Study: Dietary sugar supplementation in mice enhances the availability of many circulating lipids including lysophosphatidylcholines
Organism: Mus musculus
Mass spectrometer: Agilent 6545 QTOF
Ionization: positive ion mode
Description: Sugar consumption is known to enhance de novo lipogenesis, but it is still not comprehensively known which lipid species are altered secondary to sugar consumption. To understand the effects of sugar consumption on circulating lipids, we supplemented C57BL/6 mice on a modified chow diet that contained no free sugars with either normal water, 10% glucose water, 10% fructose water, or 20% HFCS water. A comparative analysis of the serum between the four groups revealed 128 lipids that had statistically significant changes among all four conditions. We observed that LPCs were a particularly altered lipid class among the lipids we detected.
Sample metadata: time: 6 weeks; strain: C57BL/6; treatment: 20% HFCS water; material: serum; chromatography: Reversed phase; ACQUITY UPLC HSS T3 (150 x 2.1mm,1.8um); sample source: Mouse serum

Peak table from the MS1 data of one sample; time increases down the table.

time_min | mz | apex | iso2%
1.48 | 250.2 | 7.9e2 | -
1.48 | 386.2 | 7.7e2 | -
1.48 | 303.1 | 7.1e2 | -
1.48 | 260.2 | 6.0e2 | -
1.48 | 347.2 | 5.3e2 | -
1.48 | 297.2 | 1.3e3 | -
1.48 | 233.2 | 6.8e2 | -
1.48 | 289.2 | 6.8e2 | -
1.48 | 267.1 | 6.3e2 | -
1.48 | 342.2 | 5.8e2 | -
1.48 | 287.0 | 5.5e2 | -
1.48 | 224.1 | 4.8e2 | -
1.48 | 273.1 | 3.7e2 | -
1.49 | 245.1 | 1.2e3 | -
1.49 | 231.1 | 1.0e3 | -
1.49 | 341.2 | 7.7e2 | -
1.49 | 264.9 | 6.9e2 | -
1.50 | 160.2 | 8.1e2 | -
1.51 | 253.2 | 8.4e2 | -
1.51 | 462.8 | 5.2e2 | -
1.52 | 203.1 | 9.8e2 | -
1.52 | 330.2 | 6.2e2 | -
1.52 | 516.3 | 5.9e2 | -
1.53 | 314.2 | 7.8e2 | -
1.53 | 504.3 | 5.7e2 | -
1.53 | 372.3 | 5.5e2 | -
1.53 | 434.8 | 4.4e2 | -
1.53 | 236.2 | 1.4e3 | -
1.53 | 356.2 | 9.0e2 | -
1.53 | 242.9 | 8.6e2 | -
1.53 | 300.7 | 8.3e2 | -
1.53 | 444.3 | 7.3e2 | -
1.53 | 184.2 | 6.4e2 | -
1.53 | 560.4 | 6.4e2 | -
1.53 | 384.2 | 6.3e2 | -
1.53 | 312.2 | 6.0e2 | -
1.53 | 162.1 | 5.6e2 | -
1.53 | 416.3 | 5.5e2 | -
1.53 | 549.3 | 5.3e2 | -
1.53 | 638.8 | 5.1e2 | -
